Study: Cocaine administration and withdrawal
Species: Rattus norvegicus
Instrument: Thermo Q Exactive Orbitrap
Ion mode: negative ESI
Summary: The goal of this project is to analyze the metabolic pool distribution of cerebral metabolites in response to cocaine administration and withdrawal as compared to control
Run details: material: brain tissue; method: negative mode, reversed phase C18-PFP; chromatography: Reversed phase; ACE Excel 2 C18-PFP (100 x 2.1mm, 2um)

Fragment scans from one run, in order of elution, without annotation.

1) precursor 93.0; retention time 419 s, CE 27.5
92.3; I=3
93.0; I=100

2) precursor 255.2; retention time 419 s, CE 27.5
155.1; I=4
166.9; I=2
178.0; I=3
195.1; I=3
209.1; I=3
210.0; I=3
211.2; I=8
213.2; I=2
234.1; I=3
235.9; I=13
236.9; I=100
238.1; I=21
239.0; I=6
242.9; I=10
245.9; I=30
247.0; I=15
255.0; I=33

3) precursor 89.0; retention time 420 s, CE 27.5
59.0; I=1
70.9; I=1
88.9; I=100

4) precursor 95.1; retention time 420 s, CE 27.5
94.1; I=15
94.9; I=100

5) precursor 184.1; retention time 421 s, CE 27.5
57.0; I=18
69.0; I=20
88.9; I=67
92.0; I=6
97.1; I=6
101.2; I=15
109.1; I=8
111.0; I=7
113.0; I=19
120.8; I=11
123.1; I=6
125.0; I=4
126.1; I=18
139.0; I=100
140.1; I=18
140.9; I=34
155.1; I=4
156.2; I=2
164.9; I=50
165.8; I=32
167.1; I=12
174.8; I=10

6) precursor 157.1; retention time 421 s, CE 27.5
59.0; I=1
85.1; I=1
100.9; I=1
110.9; I=2
112.9; I=5
127.9; I=1
129.1; I=1
139.0; I=7
140.0; I=2
157.1; I=100

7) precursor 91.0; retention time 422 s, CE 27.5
58.9; I=7
71.0; I=8
88.9; I=3
91.0; I=100

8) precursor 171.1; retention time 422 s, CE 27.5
66.9; I=2
86.8; I=3
97.2; I=2
100.3; I=1
108.9; I=3
111.1; I=3
117.9; I=2
125.0; I=5
126.9; I=48
128.0; I=2
138.9; I=1
143.2; I=2
151.9; I=3
153.0; I=20
154.2; I=1
160.9; I=1
171.1; I=100

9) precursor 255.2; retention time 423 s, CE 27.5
97.0; I=2
113.7; I=3
193.2; I=9
207.1; I=2
211.0; I=13
225.7; I=5
227.3; I=3
232.9; I=2
235.9; I=16
236.9; I=100
237.7; I=6
246.0; I=17
247.0; I=8
254.9; I=20

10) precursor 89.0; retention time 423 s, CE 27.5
88.1; I=9
88.9; I=100

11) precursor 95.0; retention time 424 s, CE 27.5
94.1; I=10
94.9; I=100

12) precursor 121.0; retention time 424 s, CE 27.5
76.9; I=3
120.9; I=100

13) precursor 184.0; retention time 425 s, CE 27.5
57.0; I=27
69.2; I=8
81.1; I=4
88.9; I=83
91.9; I=10
98.9; I=3
101.1; I=7
109.0; I=5
111.0; I=4
121.3; I=10
124.9; I=4
139.0; I=100
140.1; I=19
141.2; I=27
152.8; I=6
153.8; I=3
155.0; I=4
165.1; I=82
166.0; I=27

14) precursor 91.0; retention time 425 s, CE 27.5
59.0; I=8
70.9; I=11
89.0; I=5
90.9; I=100

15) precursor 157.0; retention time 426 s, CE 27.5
85.0; I=1
94.8; I=1
97.0; I=1
99.0; I=1
100.9; I=2
111.1; I=4
112.1; I=1
113.1; I=4
121.0; I=1
126.8; I=2
137.8; I=1
139.0; I=6
157.0; I=100

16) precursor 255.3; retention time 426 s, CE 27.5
159.0; I=3
171.0; I=4
193.2; I=3
211.2; I=10
212.1; I=2
233.8; I=3
236.8; I=100
237.9; I=6
240.1; I=2
245.2; I=4
246.9; I=18
255.1; I=38

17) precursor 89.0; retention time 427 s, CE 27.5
88.1; I=4
88.9; I=100

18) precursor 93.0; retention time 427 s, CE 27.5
92.9; I=100

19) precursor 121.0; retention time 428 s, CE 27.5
77.0; I=2
121.0; I=100

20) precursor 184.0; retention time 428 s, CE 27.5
64.1; I=2
68.8; I=6
89.0; I=47
101.0; I=6
102.1; I=2
108.0; I=5
109.0; I=22
112.0; I=6
121.1; I=13
137.7; I=2
139.0; I=100
140.1; I=31
140.9; I=17
148.0; I=5
152.1; I=2
153.0; I=4
155.0; I=15
157.2; I=3
165.1; I=84
166.1; I=5
173.9; I=5

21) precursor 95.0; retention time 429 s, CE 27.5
94.1; I=10
95.0; I=100

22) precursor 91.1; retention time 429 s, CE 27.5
59.0; I=6
71.0; I=10
88.9; I=6
90.9; I=100

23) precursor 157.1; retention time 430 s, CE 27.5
71.0; I=1
85.9; I=1
86.9; I=1
95.0; I=1
110.9; I=6
112.0; I=2
113.0; I=7
123.8; I=1
128.9; I=1
138.3; I=2
139.0; I=6
141.1; I=1
157.0; I=100

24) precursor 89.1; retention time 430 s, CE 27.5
70.9; I=1
89.0; I=100

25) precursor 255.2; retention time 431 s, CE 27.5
138.8; I=2
207.0; I=4
211.1; I=4
212.1; I=4
219.4; I=4
225.0; I=5
233.0; I=4
235.2; I=5
236.9; I=100
237.9; I=3
245.0; I=7
246.0; I=14
247.2; I=5
255.1; I=46

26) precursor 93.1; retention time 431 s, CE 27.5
92.9; I=100

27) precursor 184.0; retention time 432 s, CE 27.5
87.1; I=6
88.9; I=53
91.9; I=6
101.0; I=27
109.3; I=8
111.6; I=8
119.8; I=6
124.1; I=11
125.3; I=7
126.1; I=5
133.1; I=10
139.0; I=70
140.1; I=17
153.2; I=6
155.3; I=7
156.1; I=15
165.0; I=100
165.9; I=8
167.1; I=6
168.1; I=8
173.9; I=7
184.2; I=6

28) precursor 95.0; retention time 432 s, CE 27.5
94.9; I=100

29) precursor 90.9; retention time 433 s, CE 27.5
59.0; I=6
70.9; I=8
88.9; I=4
90.9; I=100

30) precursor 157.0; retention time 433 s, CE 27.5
70.9; I=1
98.8; I=2
100.9; I=1
111.0; I=3
112.5; I=4
113.1; I=7
126.8; I=1
128.0; I=1
138.9; I=4
157.1; I=100

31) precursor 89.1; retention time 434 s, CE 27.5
88.1; I=9
88.9; I=100

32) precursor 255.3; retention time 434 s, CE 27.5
122.0; I=2
183.3; I=8
193.0; I=3
195.0; I=4
211.0; I=14
226.2; I=7
234.9; I=11
236.1; I=19
236.9; I=100
238.0; I=3
246.0; I=16
247.1; I=21
255.2; I=29

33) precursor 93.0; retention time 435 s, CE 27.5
92.9; I=100

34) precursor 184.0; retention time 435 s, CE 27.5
68.9; I=20
71.1; I=5
88.9; I=47
96.2; I=4
101.0; I=5
108.6; I=3
109.3; I=6
123.2; I=4
125.0; I=3
125.8; I=10
139.1; I=51
140.4; I=11
141.1; I=9
142.0; I=6
143.1; I=5
148.1; I=3
151.1; I=7
153.8; I=6
155.3; I=3
165.0; I=100
165.9; I=22
167.0; I=6

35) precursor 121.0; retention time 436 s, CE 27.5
60.0; I=1
77.1; I=5
93.0; I=1
120.9; I=100

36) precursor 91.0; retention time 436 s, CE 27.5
58.9; I=5
71.0; I=8
89.0; I=3
90.9; I=100

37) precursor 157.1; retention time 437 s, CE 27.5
97.2; I=2
98.8; I=1
101.1; I=2
111.0; I=1
112.2; I=2
112.9; I=6
114.1; I=2
126.2; I=1
129.1; I=1
138.3; I=1
139.0; I=6
157.0; I=100

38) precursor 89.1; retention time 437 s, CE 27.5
88.1; I=8
89.0; I=100

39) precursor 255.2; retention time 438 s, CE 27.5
111.0; I=3
113.0; I=3
193.2; I=4
211.1; I=20
232.9; I=2
236.2; I=20
236.9; I=100
237.7; I=4
245.3; I=13
246.2; I=2
247.0; I=9
255.2; I=35

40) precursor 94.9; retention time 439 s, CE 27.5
94.0; I=10
94.9; I=100

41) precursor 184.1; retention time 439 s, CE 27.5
69.1; I=15
85.8; I=5
89.0; I=37
97.2; I=16
98.2; I=12
101.1; I=47
101.9; I=4
106.7; I=8
109.0; I=4
111.9; I=14
112.9; I=15
123.0; I=8
139.1; I=100
140.1; I=8
141.1; I=21
142.0; I=4
153.0; I=19
155.1; I=25
165.1; I=84
165.8; I=8
167.0; I=39
168.0; I=5

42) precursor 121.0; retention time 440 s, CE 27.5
77.0; I=5
121.0; I=100

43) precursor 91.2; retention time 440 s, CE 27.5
59.0; I=6
71.0; I=8
88.9; I=4
90.9; I=100

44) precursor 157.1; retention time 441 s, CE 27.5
97.9; I=1
101.0; I=1
113.0; I=7
114.1; I=1
129.0; I=2
138.4; I=3
139.1; I=3
141.1; I=1
157.1; I=100

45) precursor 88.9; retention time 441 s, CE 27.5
88.9; I=100

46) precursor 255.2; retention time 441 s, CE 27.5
147.9; I=7
178.2; I=2
181.2; I=2
192.2; I=6
193.0; I=10
195.1; I=2
197.1; I=2
198.9; I=3
208.5; I=4
210.9; I=11
214.2; I=7
224.2; I=2
232.9; I=8
236.0; I=22
237.0; I=100
238.0; I=20
241.0; I=2
244.9; I=3
246.0; I=34
255.2; I=52

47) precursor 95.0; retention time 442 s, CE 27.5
94.3; I=15
95.0; I=100

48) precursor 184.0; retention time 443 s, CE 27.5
69.1; I=44
88.9; I=100
93.3; I=4
95.0; I=4
97.3; I=6
101.0; I=33
111.1; I=20
112.9; I=36
120.9; I=8
124.2; I=5
125.2; I=26
136.8; I=15
138.9; I=91
140.1; I=34
141.1; I=54
142.8; I=13
153.0; I=20
155.2; I=21
165.0; I=61
166.1; I=25
166.9; I=16
184.3; I=22

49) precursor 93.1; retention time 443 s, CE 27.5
92.0; I=2
92.9; I=100

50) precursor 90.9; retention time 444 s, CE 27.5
59.0; I=5
71.0; I=7
88.9; I=5
91.0; I=100

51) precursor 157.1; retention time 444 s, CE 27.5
94.0; I=1
96.7; I=1
99.1; I=1
100.9; I=2
110.9; I=1
113.1; I=11
117.1; I=1
129.2; I=1
137.8; I=1
139.1; I=5
139.8; I=1
146.7; I=1
157.0; I=100

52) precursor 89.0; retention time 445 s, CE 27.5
88.1; I=8
88.9; I=100

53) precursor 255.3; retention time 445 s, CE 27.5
180.0; I=4
183.3; I=2
187.2; I=3
210.0; I=3
211.3; I=14
233.0; I=12
236.0; I=9
237.0; I=100
238.0; I=13
241.1; I=2
245.6; I=20
247.1; I=4
255.2; I=33

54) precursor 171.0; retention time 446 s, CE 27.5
76.0; I=3
99.0; I=5
108.0; I=1
110.0; I=1
113.1; I=1
115.1; I=3
122.9; I=1
125.0; I=4
126.0; I=6
127.0; I=26
128.2; I=1
138.9; I=7
140.9; I=1
152.0; I=2
153.0; I=27
153.9; I=9
155.2; I=2
171.1; I=100

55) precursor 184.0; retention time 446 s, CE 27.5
57.1; I=4
59.1; I=4
72.0; I=3
89.1; I=47
99.3; I=2
101.0; I=3
102.1; I=3
112.2; I=7
121.0; I=5
124.4; I=5
125.1; I=3
127.1; I=6
128.2; I=3
132.9; I=5
135.5; I=2
137.1; I=3
139.0; I=74
139.8; I=5
140.8; I=8
155.0; I=6
164.9; I=100
166.0; I=7

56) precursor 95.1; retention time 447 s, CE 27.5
94.1; I=11
95.0; I=100

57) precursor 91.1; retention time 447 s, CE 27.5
59.0; I=7
71.0; I=8
89.0; I=4
90.9; I=100

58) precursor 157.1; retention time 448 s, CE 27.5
70.9; I=2
97.0; I=1
99.1; I=1
101.1; I=2
111.0; I=2
112.3; I=2
113.0; I=6
116.9; I=1
127.0; I=1
138.1; I=1
139.1; I=3
140.0; I=1
142.0; I=1
157.1; I=100

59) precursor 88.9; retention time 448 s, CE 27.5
87.9; I=4
88.9; I=100

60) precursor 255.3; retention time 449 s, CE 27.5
89.8; I=6
173.9; I=2
178.1; I=2
192.1; I=4
193.1; I=3
196.0; I=5
198.9; I=2
209.9; I=6
211.0; I=10
212.3; I=4
213.1; I=2
235.8; I=13
237.1; I=100
237.9; I=26
240.2; I=4
243.0; I=7
245.7; I=13
246.5; I=9
255.5; I=14

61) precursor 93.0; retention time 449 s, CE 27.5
92.9; I=100

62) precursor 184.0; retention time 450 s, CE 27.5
57.0; I=3
59.0; I=9
69.0; I=32
73.2; I=4
88.9; I=62
97.2; I=3
99.9; I=2
101.0; I=3
113.1; I=7
127.9; I=8
137.3; I=3
137.9; I=4
139.1; I=95
140.1; I=13
141.1; I=19
149.3; I=5
153.1; I=2
164.9; I=100
165.9; I=15
167.0; I=3

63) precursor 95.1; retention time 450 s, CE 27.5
93.9; I=10
94.9; I=100
